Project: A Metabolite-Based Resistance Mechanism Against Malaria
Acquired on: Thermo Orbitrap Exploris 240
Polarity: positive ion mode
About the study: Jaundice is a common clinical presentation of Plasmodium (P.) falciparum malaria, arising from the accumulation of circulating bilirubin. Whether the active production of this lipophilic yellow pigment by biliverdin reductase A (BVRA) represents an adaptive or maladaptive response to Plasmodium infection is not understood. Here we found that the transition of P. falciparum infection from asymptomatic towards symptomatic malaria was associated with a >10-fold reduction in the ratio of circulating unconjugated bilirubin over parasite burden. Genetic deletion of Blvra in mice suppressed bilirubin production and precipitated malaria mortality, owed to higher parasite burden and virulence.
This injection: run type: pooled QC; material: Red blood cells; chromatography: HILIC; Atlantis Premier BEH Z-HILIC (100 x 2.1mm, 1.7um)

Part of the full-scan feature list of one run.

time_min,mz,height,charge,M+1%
9.50,327.1294,6.4e4,1,16
9.50,364.3416,4.2e4,-,-
9.51,166.0529,2.8e5,-,-
9.51,300.2012,1.2e5,-,-
9.53,100.1119,1.4e5,-,-
9.53,97.0758,8.2e4,-,-
9.54,88.0752,2.5e5,1,5
9.54,114.0911,1.2e5,-,-
9.54,240.1802,1.0e5,-,-
9.54,287.0804,6.6e4,-,-
9.54,388.3164,3.7e4,-,-
9.56,186.9807,3.3e5,-,-
9.56,284.2063,1.0e5,1,12
9.56,210.1962,9.3e4,-,-
9.56,167.0125,6.0e4,-,-
9.56,482.4044,5.8e4,-,-
9.56,394.3522,5.7e4,-,-
9.56,305.1478,5.4e4,-,-
9.56,558.3636,4.5e4,-,-
9.56,240.1519,3.8e4,-,-
9.57,299.0432,4.8e5,-,-
9.57,195.1225,3.1e5,-,-
9.57,199.1802,1.2e5,-,-
9.57,172.1329,9.9e4,-,-
9.57,438.3783,8.6e4,-,-
9.57,250.1774,6.4e4,-,-
9.57,432.2796,5.9e4,-,-
9.59,172.0667,4.7e5,-,-
9.59,537.1415,3.4e5,-,-
9.59,285.1386,2.4e5,-,-
9.59,317.0070,1.6e5,-,-
9.59,167.1540,1.2e5,-,-
9.59,203.2227,9.3e4,-,-
9.59,225.1264,9.2e4,-,-
9.61,748.2751,2.7e5,-,-
9.61,302.1140,2.6e5,-,-
9.61,143.9587,1.1e5,-,-
9.62,537.1152,3.8e5,1,51
9.62,297.0205,1.9e5,-,-
9.62,190.1257,1.0e5,-,-
